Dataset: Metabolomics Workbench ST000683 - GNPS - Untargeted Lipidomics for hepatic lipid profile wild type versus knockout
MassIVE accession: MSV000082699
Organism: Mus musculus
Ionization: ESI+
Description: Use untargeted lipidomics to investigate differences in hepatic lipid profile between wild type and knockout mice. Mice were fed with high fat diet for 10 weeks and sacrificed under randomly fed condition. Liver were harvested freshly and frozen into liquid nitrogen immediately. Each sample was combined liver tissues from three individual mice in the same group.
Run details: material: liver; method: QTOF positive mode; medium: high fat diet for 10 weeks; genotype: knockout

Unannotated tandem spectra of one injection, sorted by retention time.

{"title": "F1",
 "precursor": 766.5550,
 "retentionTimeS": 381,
 "m_z": [623.503,624.506,625.509],
 "y": [0.10,0.15,1.00]}

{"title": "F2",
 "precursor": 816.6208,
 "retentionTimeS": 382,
 "m_z": [184.073,631.556,675.533,758.567,808.581,816.613],
 "y": [0.14,0.02,0.05,1.00,0.18,0.32]}

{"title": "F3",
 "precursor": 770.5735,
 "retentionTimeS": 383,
 "m_z": [184.073,579.534,579.555,580.541,581.540,599.502,600.514,601.510,627.519,628.515,629.539,740.530,753.557,770.567],
 "y": [0.17,0.02,0.01,0.03,0.15,0.01,0.01,0.04,0.01,0.01,0.03,0.01,0.02,1.00]}

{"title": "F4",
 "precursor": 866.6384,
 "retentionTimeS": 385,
 "m_z": [184.072,783.572,808.583,866.635],
 "y": [0.12,0.06,1.00,0.20]}

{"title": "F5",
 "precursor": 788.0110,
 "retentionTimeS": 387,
 "m_z": [125.000,184.073,185.076,186.078,187.080,647.501,745.473,745.500,784.585],
 "y": [0.04,1.00,0.40,0.29,0.05,0.18,0.05,0.03,0.07]}

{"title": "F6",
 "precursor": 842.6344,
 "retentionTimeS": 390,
 "m_z": [184.074,784.587,785.596,842.636],
 "y": [0.11,1.00,0.01,0.22]}

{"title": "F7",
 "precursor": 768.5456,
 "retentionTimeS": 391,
 "m_z": [184.073,339.290,340.293,341.296,625.518,626.521,627.523,766.098,768.543],
 "y": [0.01,0.06,0.09,0.05,0.16,0.22,1.00,0.01,0.49]}

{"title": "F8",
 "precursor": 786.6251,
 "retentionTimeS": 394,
 "m_z": [125.000,184.073,185.076,186.077,784.082],
 "y": [0.05,1.00,0.45,0.19,0.08]}

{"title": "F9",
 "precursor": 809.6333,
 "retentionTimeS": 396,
 "m_z": [125.000,184.073,185.076,807.005],
 "y": [0.05,1.00,0.25,0.07]}

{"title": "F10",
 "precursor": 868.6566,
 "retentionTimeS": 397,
 "m_z": [184.073,784.587,785.585,810.600,868.648],
 "y": [0.11,0.02,0.07,1.00,0.24]}

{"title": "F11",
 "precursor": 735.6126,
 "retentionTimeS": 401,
 "m_z": [86.098,125.001,184.073,185.076,497.344,733.227],
 "y": [0.02,0.05,1.00,0.35,0.02,0.07]}

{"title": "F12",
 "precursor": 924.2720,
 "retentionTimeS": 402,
 "m_z": [207.033,221.085,223.065,267.000,281.053,297.083,341.019,355.071,371.102,415.037,429.090,445.121,503.105,519.138,577.128,651.145,889.230,924.269],
 "y": [0.01,0.02,0.03,0.05,0.10,0.03,0.14,0.38,0.35,0.02,0.31,0.22,0.05,0.05,0.02,0.02,0.21,1.00]}

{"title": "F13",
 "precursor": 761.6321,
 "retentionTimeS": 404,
 "m_z": [86.098,125.000,166.063,184.073,184.856,184.961,185.075,496.341,497.343,505.345,578.521,759.161],
 "y": [0.04,0.10,0.02,1.00,0.04,0.06,0.40,0.03,0.05,0.02,0.03,0.19]}

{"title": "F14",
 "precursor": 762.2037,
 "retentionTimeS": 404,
 "m_z": [86.098,125.000,184.073,185.076,186.077,497.343,760.160],
 "y": [0.03,0.06,1.00,0.49,0.24,0.02,0.09]}

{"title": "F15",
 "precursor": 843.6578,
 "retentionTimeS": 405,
 "m_z": [184.073,702.556,760.584,834.601,835.604,836.607,843.650],
 "y": [0.19,0.01,1.00,0.59,0.65,0.09,0.08]}

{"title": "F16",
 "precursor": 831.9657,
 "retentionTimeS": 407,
 "m_z": [86.097,146.977,184.072,185.076,341.301,627.511,627.545,649.514,748.583,773.509,773.595,810.599,811.604,812.609,812.679,829.873,829.939,829.981],
 "y": [0.02,0.02,0.80,0.05,0.02,0.03,0.03,0.97,0.02,1.00,0.02,0.47,0.58,0.23,0.02,0.02,0.04,0.02]}

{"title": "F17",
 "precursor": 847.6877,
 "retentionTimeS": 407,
 "m_z": [184.073,550.332,574.485,623.488,623.525,760.586,761.587,764.594,789.488,789.618,834.582,836.621,837.621,837.638],
 "y": [0.15,0.01,0.01,0.02,0.02,1.00,0.01,0.03,0.03,0.03,0.02,0.02,0.01,0.01]}

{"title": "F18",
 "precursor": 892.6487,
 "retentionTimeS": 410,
 "m_z": [184.071,506.342,526.327,577.517,608.332,651.545,787.613,810.594,811.603,832.553,832.576,834.540,834.604,835.610,892.644],
 "y": [0.12,0.04,0.03,0.01,0.01,0.02,0.03,0.79,0.01,0.01,0.01,0.01,1.00,0.03,0.49]}

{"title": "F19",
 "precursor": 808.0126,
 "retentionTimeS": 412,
 "m_z": [125.000,146.981,184.073,185.076,186.076,603.536,625.517,652.541,653.551,749.505,786.604,787.601,788.609,789.613,805.997],
 "y": [0.02,0.02,0.79,0.07,0.01,0.05,0.18,0.03,0.01,0.24,0.60,1.00,0.40,0.02,0.02]}

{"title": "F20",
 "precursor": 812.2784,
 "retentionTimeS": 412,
 "m_z": [86.097,125.000,184.073,185.075,186.077,525.373,810.016],
 "y": [0.03,0.07,1.00,0.47,0.23,0.03,0.12]}

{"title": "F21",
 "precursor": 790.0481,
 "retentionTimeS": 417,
 "m_z": [124.999,164.007,184.073,185.076,186.077,187.080,605.548,627.532,649.516,747.490,787.094],
 "y": [0.03,0.03,1.00,0.42,0.33,0.06,0.03,0.04,0.55,0.21,0.02]}

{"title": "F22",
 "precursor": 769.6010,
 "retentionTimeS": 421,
 "m_z": [203.179,269.226,330.279,331.283,341.305,342.308,361.275,362.277,396.319,483.328,626.537,627.533,628.536,629.583,629.982,630.180,630.557,767.105],
 "y": [0.02,0.02,0.02,0.02,0.15,0.15,0.01,0.02,0.02,0.01,0.03,0.31,1.00,0.03,0.02,0.05,0.02,0.02]}

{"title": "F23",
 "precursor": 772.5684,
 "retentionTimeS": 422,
 "m_z": [170.058,184.073,341.305,342.310,343.311,344.314,603.535,627.539,628.535,629.540,630.543,631.548,772.572],
 "y": [0.01,0.05,0.01,0.03,0.03,0.02,0.13,0.01,0.03,0.23,0.14,0.61,1.00]}

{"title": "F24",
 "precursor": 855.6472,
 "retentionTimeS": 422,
 "m_z": [184.073,341.306,625.526,627.535,628.551,631.543,768.549,769.557,797.601,810.588,822.466,855.650],
 "y": [0.03,0.07,0.01,0.88,0.02,0.01,1.00,0.01,0.02,0.02,0.01,0.74]}

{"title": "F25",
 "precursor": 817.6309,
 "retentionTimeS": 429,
 "m_z": [184.073,185.077,186.077,187.081,676.528,676.563,734.570,759.565,759.635,774.527,800.590,800.642,810.581,810.626,814.999,817.632],
 "y": [0.11,0.03,0.03,0.01,0.01,0.01,0.01,0.03,0.22,0.01,0.01,0.01,0.01,0.01,0.02,1.00]}

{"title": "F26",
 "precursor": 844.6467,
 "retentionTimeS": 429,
 "m_z": [184.072,659.590,785.541,786.600,787.616,824.632],
 "y": [0.12,0.02,0.01,1.00,0.01,0.01]}

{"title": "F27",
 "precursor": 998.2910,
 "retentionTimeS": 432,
 "m_z": [221.084,223.062,266.999,281.051,297.083,341.018,355.070,371.101,415.037,429.088,445.120,503.107,519.138,725.162,741.194,947.220,963.251,998.286],
 "y": [0.03,0.03,0.06,0.16,0.04,0.16,0.40,0.47,0.03,0.36,0.32,0.19,0.07,0.02,0.02,0.02,0.29,1.00]}

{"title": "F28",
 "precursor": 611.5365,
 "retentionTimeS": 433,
 "m_z": [262.226,311.257,312.262,313.266,314.275,315.278,316.288,336.265,337.255,337.272,338.272,339.280,340.285,574.482,575.492,576.494,594.511,611.533],
 "y": [0.03,0.07,0.09,0.14,0.14,0.09,0.03,0.07,0.03,0.11,0.18,0.15,0.10,0.04,0.03,1.00,0.27,0.79]}

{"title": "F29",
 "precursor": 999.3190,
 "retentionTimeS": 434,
 "m_z": [266.998,281.051,282.053,341.019,342.017,355.069,356.071,371.103,372.102,429.090,430.089,445.119,446.120,503.108,504.104,519.138,520.140,964.253],
 "y": [0.13,0.31,0.14,0.36,0.18,0.91,0.55,0.95,0.64,0.60,0.49,0.56,0.47,0.25,0.39,0.09,0.12,1.00]}

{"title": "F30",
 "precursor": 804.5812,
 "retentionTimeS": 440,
 "m_z": [184.074,185.075,225.102,389.305,415.319,416.286,418.318,575.510,579.543,580.536,621.479,621.496,655.562,663.570,745.492,746.555,746.607,804.583],
 "y": [0.07,0.01,0.01,0.12,0.02,0.06,0.01,0.01,0.02,0.08,0.01,0.01,0.02,0.11,0.01,0.01,0.04,1.00]}

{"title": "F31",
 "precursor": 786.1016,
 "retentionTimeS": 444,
 "m_z": [86.098,125.000,184.073,185.076,524.372,645.573,767.642,768.647,784.100],
 "y": [0.01,0.03,1.00,0.08,0.01,0.01,0.01,0.03,0.04]}

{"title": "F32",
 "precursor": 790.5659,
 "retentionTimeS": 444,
 "m_z": [125.000,184.074,185.077,186.079,649.519,788.102],
 "y": [0.05,1.00,0.51,0.24,0.07,0.11]}

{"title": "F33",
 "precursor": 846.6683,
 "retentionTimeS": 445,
 "m_z": [184.074,705.582,788.617,846.665],
 "y": [0.11,0.02,1.00,0.22]}

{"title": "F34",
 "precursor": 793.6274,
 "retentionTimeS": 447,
 "m_z": [184.073,185.075,186.079,341.298,390.304,576.495,624.510,650.445,651.533,652.533,653.552,735.574],
 "y": [0.07,0.02,0.01,0.01,0.01,0.01,0.01,0.01,0.06,1.00,0.05,0.02]}

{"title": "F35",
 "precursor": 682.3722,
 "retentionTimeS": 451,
 "m_z": [337.277,384.142,409.307,440.209,495.266,496.269,497.271,549.492,552.333,553.333,608.394,609.396,647.473,647.560,664.463,664.620,665.458],
 "y": [0.05,0.01,0.01,0.02,0.01,0.06,0.10,0.04,0.07,0.13,0.06,0.25,0.02,0.01,0.03,0.06,1.00]}

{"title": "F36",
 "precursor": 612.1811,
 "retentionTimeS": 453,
 "m_z": [263.237,264.241,265.244,311.259,312.262,313.273,314.278,315.281,337.274,338.278,339.283,340.294,341.297,575.504,576.507,577.509,594.519,595.521],
 "y": [0.04,0.05,0.03,0.08,0.13,0.44,0.58,0.37,0.29,0.53,0.45,0.19,0.13,0.05,0.22,1.00,0.02,0.14]}

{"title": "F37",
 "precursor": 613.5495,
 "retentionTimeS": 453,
 "m_z": [264.240,265.244,312.262,313.271,314.277,315.281,316.283,337.274,338.278,339.282,340.287,341.297,342.298,576.505,577.508,578.513,596.524,613.550],
 "y": [0.02,0.02,0.05,0.16,0.28,0.30,0.14,0.08,0.23,0.30,0.21,0.08,0.04,0.07,0.05,1.00,0.10,0.36]}

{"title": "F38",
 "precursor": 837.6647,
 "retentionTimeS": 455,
 "m_z": [146.983,175.118,184.073,185.077,632.571,652.536,653.549,654.549,777.542,778.544,834.948],
 "y": [0.08,0.06,0.92,0.07,0.15,0.13,0.12,0.71,0.07,1.00,0.06]}

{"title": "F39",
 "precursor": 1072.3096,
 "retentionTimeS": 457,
 "m_z": [221.084,223.063,266.999,281.051,297.083,341.017,355.069,371.100,415.036,429.088,445.120,503.107,519.138,577.126,815.209,1021.237,1037.268,1072.303],
 "y": [0.05,0.04,0.07,0.18,0.05,0.18,0.45,0.51,0.05,0.40,0.44,0.24,0.11,0.08,0.03,0.05,0.43,1.00]}

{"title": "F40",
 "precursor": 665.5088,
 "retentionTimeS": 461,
 "m_z": [328.079,329.087,384.151,439.203,440.200,440.221,441.209,495.270,496.271,497.271,550.497,552.328,553.334,608.395,609.400,630.541,647.609,665.503],
 "y": [0.01,0.01,0.01,0.01,0.02,0.01,0.02,0.01,0.07,0.10,0.01,0.04,0.11,0.03,0.15,0.01,0.04,1.00]}

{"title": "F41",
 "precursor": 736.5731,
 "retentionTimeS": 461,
 "m_z": [184.075,185.076,263.244,269.221,387.289,389.301,415.323,426.811,435.320,437.314,439.306,463.310,465.317,465.356,575.502,701.570,719.552,736.579],
 "y": [0.04,0.01,0.01,0.01,0.02,0.01,0.02,0.01,0.01,0.01,0.07,0.15,0.01,0.02,0.32,0.04,0.04,1.00]}

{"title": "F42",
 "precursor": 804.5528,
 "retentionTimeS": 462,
 "m_z": [184.073,185.076,237.079,322.349,335.330,385.275,420.326,494.360,508.284,621.489,641.630,642.626,663.571,786.583,802.026],
 "y": [0.09,0.02,0.02,0.04,0.05,1.00,0.58,0.02,0.07,0.02,0.02,0.02,0.34,0.05,0.02]}

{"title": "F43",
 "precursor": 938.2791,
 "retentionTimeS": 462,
 "m_z": [221.083,281.035,281.063,313.270,341.013,355.075,371.110,429.077,429.099,429.114,445.106,445.121,445.144,577.517,856.601,889.246,903.228,921.695],
 "y": [0.18,0.07,0.40,0.14,0.42,1.00,0.75,0.50,0.33,0.08,0.27,0.06,0.08,0.38,0.17,0.36,0.06,0.42]}

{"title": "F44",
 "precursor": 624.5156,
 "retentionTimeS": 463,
 "m_z": [179.171,245.233,263.237,311.259,325.229,325.275,327.290,337.275,339.292,351.244,589.518,607.387,607.498,607.535,607.568],
 "y": [0.01,0.02,0.02,0.02,0.01,0.29,0.32,0.37,0.30,0.02,1.00,0.01,0.04,0.07,0.01]}

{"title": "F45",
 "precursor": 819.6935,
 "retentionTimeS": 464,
 "m_z": [184.074,612.599,630.606,636.627,750.578,760.621,761.586,790.121,819.691],
 "y": [0.19,0.01,0.01,0.01,0.01,0.01,0.03,0.01,1.00]}

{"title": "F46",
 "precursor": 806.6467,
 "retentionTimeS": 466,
 "m_z": [184.073,386.279,665.583,748.620],
 "y": [0.74,0.04,1.00,0.18]}

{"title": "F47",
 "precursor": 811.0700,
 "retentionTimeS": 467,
 "m_z": [86.098,124.999,146.981,184.073,185.076,587.596,626.586,627.588,628.589,652.594,670.589,750.579,751.579,752.582,787.667,809.026,809.081],
 "y": [0.01,0.02,0.01,1.00,0.09,0.01,0.09,0.43,0.24,0.01,0.05,0.07,0.64,0.66,0.08,0.04,0.01]}

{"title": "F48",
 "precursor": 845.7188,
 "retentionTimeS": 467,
 "m_z": [184.073,769.661,787.587,787.668,845.719],
 "y": [0.18,0.01,0.01,1.00,0.19]}

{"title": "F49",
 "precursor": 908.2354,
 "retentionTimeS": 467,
 "m_z": [207.034,223.063,267.000,281.051,297.081,299.061,341.019,355.070,371.103,415.036,429.089,445.119,503.110,519.141,521.117,630.515,850.670,908.240],
 "y": [0.01,0.02,0.03,0.07,0.03,0.01,0.07,0.22,0.22,0.01,0.11,0.16,0.02,0.03,0.01,0.01,0.03,1.00]}

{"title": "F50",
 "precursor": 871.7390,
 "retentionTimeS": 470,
 "m_z": [184.073,795.675,811.657,812.586,813.606,813.683,814.672,871.732],
 "y": [0.16,0.01,0.02,0.02,0.04,1.00,0.03,0.20]}

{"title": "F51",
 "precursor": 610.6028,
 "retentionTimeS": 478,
 "m_z": [245.226,263.237,311.258,313.274,331.288,337.273,339.288,355.078,575.504,577.525,592.563,593.511,593.534],
 "y": [0.01,0.04,0.09,0.48,0.02,0.45,0.10,0.01,1.00,0.02,0.01,0.06,0.03]}

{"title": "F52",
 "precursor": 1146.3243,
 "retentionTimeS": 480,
 "m_z": [221.083,266.999,281.051,297.082,341.017,355.069,371.101,415.036,429.088,445.120,503.107,519.139,577.125,651.141,889.231,1095.257,1111.289,1146.324],
 "y": [0.04,0.05,0.12,0.03,0.12,0.31,0.34,0.03,0.31,0.30,0.15,0.07,0.04,0.03,0.02,0.04,0.36,1.00]}

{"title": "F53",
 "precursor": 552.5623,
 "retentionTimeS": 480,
 "m_z": [239.233,256.261,264.263,264.276,268.205,268.298,282.279,284.296,286.309,296.331,314.342,534.501,534.562,535.502,535.523,550.741,550.805,552.569],
 "y": [0.01,0.01,0.02,0.02,0.01,0.25,0.01,0.06,0.03,0.02,0.01,0.02,0.31,0.01,0.01,0.01,0.01,1.00]}

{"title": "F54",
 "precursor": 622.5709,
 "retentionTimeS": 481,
 "m_z": [236.237,237.239,247.243,248.244,264.268,265.270,266.272,282.279,283.281,339.291,340.293,367.321,517.461,530.503,574.587,586.584,602.585,604.579],
 "y": [0.02,0.02,0.01,0.01,0.10,0.15,0.06,0.01,0.02,0.34,0.42,0.02,0.02,0.03,0.02,0.06,0.02,1.00]}

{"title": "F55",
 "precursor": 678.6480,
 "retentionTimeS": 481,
 "m_z": [59.063,197.081,198.085,264.270,304.282,423.355,577.580,580.552,602.585,618.192,643.552,643.564,660.620,661.437,661.508,661.567,676.483,678.648],
 "y": [0.09,0.03,0.02,0.02,0.02,0.02,0.04,0.01,0.03,0.01,0.02,0.03,0.04,0.01,0.06,0.05,0.02,1.00]}

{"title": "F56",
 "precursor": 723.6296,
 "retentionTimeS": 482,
 "m_z": [102.092,102.128,103.087,325.203,424.322,450.341,467.383,495.264,506.409,551.333,577.526,578.517,578.538,604.528,607.353,607.396,663.451,664.463],
 "y": [0.03,0.03,0.03,0.03,0.05,0.03,0.04,0.10,0.03,0.13,0.05,0.08,0.06,0.12,0.03,0.19,1.00,0.07]}

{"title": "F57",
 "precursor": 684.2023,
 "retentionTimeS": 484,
 "m_z": [73.048,147.067,207.032,221.084,266.999,281.051,295.106,324.990,339.287,341.018,355.070,400.988,429.089,445.109,489.058,649.528,667.474,684.201],
 "y": [0.01,0.01,0.03,0.05,0.02,0.03,0.01,0.01,0.03,0.18,0.11,0.03,0.27,0.01,0.01,0.01,0.01,1.00]}

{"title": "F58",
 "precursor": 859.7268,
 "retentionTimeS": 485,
 "m_z": [184.073,465.338,676.537,783.669,800.522,801.682,859.725],
 "y": [0.22,0.02,0.01,0.01,0.01,1.00,0.59]}

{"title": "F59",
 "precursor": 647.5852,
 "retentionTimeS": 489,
 "m_z": [250.251,262.253,263.256,264.269,265.271,280.263,281.266,282.279,283.281,337.273,367.324,555.514,573.526,599.594,611.594,629.522,629.604,630.554],
 "y": [0.01,0.16,0.10,0.09,0.08,0.02,0.02,0.01,0.01,0.01,0.02,0.03,0.02,0.02,0.12,0.02,1.00,0.02]}

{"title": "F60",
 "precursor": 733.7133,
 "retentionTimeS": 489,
 "m_z": [88.114,184.073,185.074,262.250,313.275,314.274,341.304,342.301,392.290,420.325,421.319,477.358,592.575,616.172,628.590,628.611,646.602,733.709],
 "y": [0.20,0.46,0.04,0.06,0.12,0.08,0.15,0.10,0.06,0.05,0.07,0.05,0.24,0.13,0.11,0.04,0.14,1.00]}

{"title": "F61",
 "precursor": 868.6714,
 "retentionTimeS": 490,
 "m_z": [184.073,577.517,810.595,868.677],
 "y": [0.11,0.01,0.17,1.00]}

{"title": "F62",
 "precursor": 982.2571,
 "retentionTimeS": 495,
 "m_z": [207.032,223.063,266.998,281.051,297.083,341.014,355.070,371.101,415.038,429.090,445.119,503.101,519.136,808.586,982.258],
 "y": [0.01,0.01,0.02,0.05,0.02,0.05,0.18,0.18,0.01,0.10,0.13,0.02,0.03,0.01,1.00]}

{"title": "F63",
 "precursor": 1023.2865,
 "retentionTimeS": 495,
 "m_z": [59.063,306.282,413.269,482.295,603.534,627.546,632.520,632.565,632.608,633.527,745.521,783.581,816.691,837.686,988.717,1006.762,1006.797,1023.282],
 "y": [0.02,0.02,0.01,0.01,0.03,0.02,0.02,0.02,0.01,0.04,0.01,0.01,0.01,0.01,0.01,0.05,0.04,1.00]}

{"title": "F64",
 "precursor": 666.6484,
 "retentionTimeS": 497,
 "m_z": [263.238,290.256,339.286,340.292,341.302,342.306,343.311,363.288,364.293,365.294,367.286,369.298,393.298,395.316,575.501,631.555,648.626,649.566],
 "y": [0.05,0.04,0.04,0.05,0.11,0.16,0.10,0.05,0.12,0.10,0.09,0.40,0.62,0.15,0.52,1.00,0.16,0.36]}

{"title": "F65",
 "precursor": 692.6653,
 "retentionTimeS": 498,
 "m_z": [59.063,301.141,318.283,339.288,340.292,341.296,391.322,392.322,393.324,395.312,413.263,414.269,421.326,573.488,577.520,657.571,675.580,692.657],
 "y": [0.08,0.04,0.04,0.10,0.23,0.13,0.05,0.14,0.10,0.07,0.08,0.13,0.12,0.13,0.42,0.62,0.58,1.00]}

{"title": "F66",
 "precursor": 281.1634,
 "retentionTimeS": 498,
 "m_z": [65.040,93.036,121.029,122.032,123.033,149.023,150.027,151.028,161.004,205.081,205.094,206.090,207.093,221.138,281.167],
 "y": [0.01,0.02,0.04,0.04,0.03,0.58,0.86,1.00,0.01,0.02,0.01,0.08,0.17,0.02,0.25]}

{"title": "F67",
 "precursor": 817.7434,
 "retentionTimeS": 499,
 "m_z": [125.000,184.073,185.076,186.078,759.570,799.692,815.102],
 "y": [0.03,1.00,0.38,0.15,0.03,0.10,0.04]}

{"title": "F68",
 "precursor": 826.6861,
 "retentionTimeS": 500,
 "m_z": [184.073,197.079,467.362,553.375,575.501,654.613,655.622,685.598,767.591,767.621,768.570,778.611,779.607,809.609,809.639,814.693,815.697,816.705],
 "y": [0.32,0.03,0.02,0.03,0.05,0.16,0.04,0.04,0.05,0.04,0.03,0.32,0.06,0.10,0.06,0.02,1.00,0.23]}

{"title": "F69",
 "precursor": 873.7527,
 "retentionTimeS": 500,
 "m_z": [184.074,815.699,873.749],
 "y": [0.14,1.00,0.27]}

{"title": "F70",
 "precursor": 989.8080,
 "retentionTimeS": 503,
 "m_z": [184.074,815.700,816.706,989.811],
 "y": [0.13,0.94,0.02,1.00]}

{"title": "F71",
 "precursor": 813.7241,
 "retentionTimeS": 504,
 "m_z": [184.073,185.075,252.267,264.268,265.271,282.281,603.618,614.619,615.625,617.644,628.539,632.634,633.636,650.639,651.646,672.632,795.690],
 "y": [0.38,0.01,0.01,0.15,0.09,0.02,0.01,0.02,0.11,0.02,0.02,0.07,0.42,0.01,0.05,0.02,1.00]}

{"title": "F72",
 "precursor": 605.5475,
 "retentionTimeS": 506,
 "m_z": [252.268,253.273,264.269,265.272,282.279,283.282,340.357,341.361,575.597,587.595,603.675],
 "y": [0.12,0.09,1.00,0.88,0.17,0.15,0.03,0.04,0.11,0.42,0.04]}

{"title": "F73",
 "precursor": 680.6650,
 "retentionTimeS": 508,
 "m_z": [59.063,264.269,381.299,383.314,407.316,409.332,439.205,495.265,551.328,575.499,586.589,603.536,604.600,607.391,622.612,663.454,678.495,680.664],
 "y": [0.28,0.03,0.10,0.03,0.04,0.04,0.02,0.08,0.09,0.08,0.01,0.02,0.11,0.13,0.02,0.38,0.02,1.00]}

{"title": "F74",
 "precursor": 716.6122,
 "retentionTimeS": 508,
 "m_z": [264.272,315.271,339.293,341.303,367.321,369.329,370.338,371.335,389.306,395.318,415.316,417.342,575.500,601.522,630.614,681.582,699.593,716.609],
 "y": [0.02,0.03,0.05,0.06,0.11,0.03,0.05,0.02,0.07,0.03,0.05,0.04,0.09,0.04,0.09,0.38,0.46,1.00]}
